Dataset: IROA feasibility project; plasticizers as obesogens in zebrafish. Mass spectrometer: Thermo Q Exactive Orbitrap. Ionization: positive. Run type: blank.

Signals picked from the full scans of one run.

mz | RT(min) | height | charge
106.539 | 9.24 | 2.7e4 | -
273.167 | 9.24 | 2.6e4 | -
221.115 | 9.24 | 2.4e4 | -
111.522 | 9.25 | 7.4e4 | -
153.091 | 9.25 | 4.6e4 | -
134.546 | 9.25 | 4.4e4 | -
213.160 | 9.25 | 1.9e4 | -
159.963 | 9.25 | 2.1e4 | -
90.550 | 9.25 | 7.0e4 | -
102.063 | 9.25 | 6.9e4 | -
99.014 | 9.26 | 8.6e4 | -
101.509 | 9.26 | 1.9e4 | -
293.135 | 9.26 | 1.7e4 | -
83.536 | 9.26 | 7.1e4 | -
344.242 | 9.26 | 2.0e4 | -
135.044 | 9.27 | 2.0e4 | -
159.102 | 9.27 | 1.7e4 | -
73.532 | 9.27 | 8.2e4 | -
111.055 | 9.27 | 2.0e4 | -
83.536 | 9.28 | 8.1e4 | -
90.507 | 9.28 | 7.6e4 | -
98.515 | 9.29 | 1.7e4 | -
441.244 | 9.29 | 2.5e4 | -
141.127 | 9.29 | 2.3e4 | -
147.062 | 9.30 | 2.4e4 | -
173.117 | 9.30 | 3.0e4 | -
195.099 | 9.30 | 2.6e4 | -
90.506 | 9.31 | 7.8e4 | -
109.101 | 9.31 | 5.5e4 | -
73.532 | 9.31 | 8.5e4 | -
83.037 | 9.31 | 5.4e4 | -
110.009 | 9.32 | 3.0e4 | -
214.917 | 9.32 | 1.8e4 | -
175.090 | 9.33 | 1.7e4 | -
83.517 | 9.34 | 8.3e4 | -
150.127 | 9.34 | 3.3e4 | -
77.999 | 9.34 | 4.8e4 | -
155.047 | 9.34 | 3.2e4 | -
205.059 | 9.35 | 5.7e4 | -
239.125 | 9.35 | 2.2e4 | -
97.029 | 9.35 | 1.8e4 | -
70.514 | 9.35 | 5.5e4 | -
168.016 | 9.36 | 9.4e4 | -
135.554 | 9.36 | 6.5e4 | -
83.037 | 9.36 | 6.4e4 | -
275.080 | 9.36 | 1.7e4 | -
156.067 | 9.37 | 1.1e5 | -
222.170 | 9.37 | 9.4e4 | -
241.068 | 9.37 | 2.9e4 | -
159.065 | 9.37 | 2.2e4 | -
129.052 | 9.37 | 1.8e4 | -
145.061 | 9.37 | 1.7e4 | -
91.505 | 9.37 | 3.0e4 | -
201.112 | 9.37 | 7.8e4 | -
229.084 | 9.37 | 3.6e4 | -
223.093 | 9.37 | 2.6e4 | -
234.169 | 9.37 | 2.6e4 | -
152.036 | 9.37 | 1.9e4 | -
71.011 | 9.37 | 1.7e4 | -
256.168 | 9.38 | 5.0e4 | 1
245.137 | 9.38 | 3.7e4 | -
83.517 | 9.38 | 7.2e4 | -
126.005 | 9.38 | 2.1e4 | -
161.059 | 9.38 | 2.0e4 | -
73.532 | 9.39 | 7.9e4 | -
113.017 | 9.39 | 5.5e4 | -
91.529 | 9.39 | 3.4e4 | -
103.526 | 9.39 | 1.8e4 | -
108.536 | 9.39 | 3.1e4 | -
99.505 | 9.39 | 2.6e4 | -
88.525 | 9.39 | 2.0e4 | -
90.507 | 9.40 | 7.8e4 | -
251.125 | 9.40 | 2.6e4 | -
83.517 | 9.41 | 8.8e4 | -
73.532 | 9.41 | 7.6e4 | -
90.020 | 9.41 | 1.8e4 | -
99.014 | 9.41 | 9.2e4 | -
82.519 | 9.41 | 3.6e4 | -
108.518 | 9.41 | 2.4e4 | -
211.169 | 9.42 | 6.4e4 | 1
99.559 | 9.42 | 2.1e4 | -
90.548 | 9.42 | 1.0e5 | -
99.557 | 9.42 | 2.8e4 | -
134.991 | 9.42 | 1.7e4 | -
88.509 | 9.43 | 2.1e4 | -
245.138 | 9.43 | 3.8e4 | -
267.120 | 9.43 | 2.9e4 | -
156.569 | 9.43 | 1.7e4 | -
123.117 | 9.43 | 1.7e4 | -
90.436 | 9.44 | 1.7e4 | -
73.532 | 9.44 | 7.2e4 | -
171.138 | 9.44 | 2.9e4 | -
90.507 | 9.45 | 6.5e4 | -
83.517 | 9.45 | 8.3e4 | -
81.014 | 9.46 | 2.9e4 | -
99.506 | 9.46 | 2.4e4 | -
273.954 | 9.46 | 1.7e4 | -
249.109 | 9.46 | 1.8e4 | -
221.115 | 9.46 | 1.6e4 | -
186.019 | 9.47 | 7.5e4 | -
